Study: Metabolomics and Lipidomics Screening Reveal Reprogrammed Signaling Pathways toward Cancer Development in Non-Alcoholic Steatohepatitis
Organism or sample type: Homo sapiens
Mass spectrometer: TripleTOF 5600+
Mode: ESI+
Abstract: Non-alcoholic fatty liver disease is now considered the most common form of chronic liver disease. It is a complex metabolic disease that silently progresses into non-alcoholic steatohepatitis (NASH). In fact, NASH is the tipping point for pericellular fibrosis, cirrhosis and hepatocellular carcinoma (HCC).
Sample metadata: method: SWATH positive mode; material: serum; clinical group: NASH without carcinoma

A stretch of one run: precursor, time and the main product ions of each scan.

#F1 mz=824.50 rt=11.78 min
strong (>30%): 822.4957 343.2069
medium (5-30%): 817.4246 815.4320 815.3113 812.3709 810.4354 810.3060 328.2242 215.1372

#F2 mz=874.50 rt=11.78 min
strong (>30%): 869.9064 869.4442 868.5225 868.3740 866.5141 861.1898 857.9766 857.3464 838.4235 274.0905

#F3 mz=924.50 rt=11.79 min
strong (>30%): 919.9257 292.0992 274.0898 204.0837
medium (5-30%): 922.4312 921.5017 920.7733 913.3904 910.7546 907.5258

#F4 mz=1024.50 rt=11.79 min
strong (>30%): 1019.3986 1015.4974 997.6201 343.2131 292.1046 274.0939 204.0869
medium (5-30%): 1010.9775 998.3436 186.0750

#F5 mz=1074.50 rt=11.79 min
strong (>30%): 1057.2994 1057.0470 1056.8127 1052.6187 1052.5111 1052.2842 1052.1744 1052.0608 292.1018 274.0934

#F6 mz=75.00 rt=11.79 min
strong (>30%): 59.0499
medium (5-30%): 70.0662 69.0449 61.0352 60.0784 60.0534 58.8719 53.0020
weak (<5%): 72.0821 53.0401

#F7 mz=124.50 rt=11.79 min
strong (>30%): 118.0859 59.0495 58.0653
medium (5-30%): 122.0955 121.0277 114.0948 93.0534 73.0650 65.0400 59.0730

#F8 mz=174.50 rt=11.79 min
strong (>30%): 171.0237 149.0228 142.9903 135.1023 114.9600
medium (5-30%): 163.0408 162.1115 150.0245 149.1129 119.0816

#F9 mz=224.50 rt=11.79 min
strong (>30%): 220.1822 217.1089 205.1575 177.0544 159.0653 149.0227
medium (5-30%): 209.0865 206.1624 135.0796 119.0844

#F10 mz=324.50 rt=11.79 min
strong (>30%): 315.1346 302.2325 287.1395 283.1083 255.1136 241.0965
medium (5-30%): 314.2324 312.2268 311.1813 85.0271

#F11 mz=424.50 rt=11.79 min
strong (>30%): 421.2209 420.2063 414.3006 409.1912 405.2142 401.1592 295.1114 229.1426 221.0833 185.1193

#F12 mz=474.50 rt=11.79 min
strong (>30%): 461.1949 459.2145 447.1167 446.1237 445.1230 429.0865 369.1236 341.0178 221.0853 147.0664
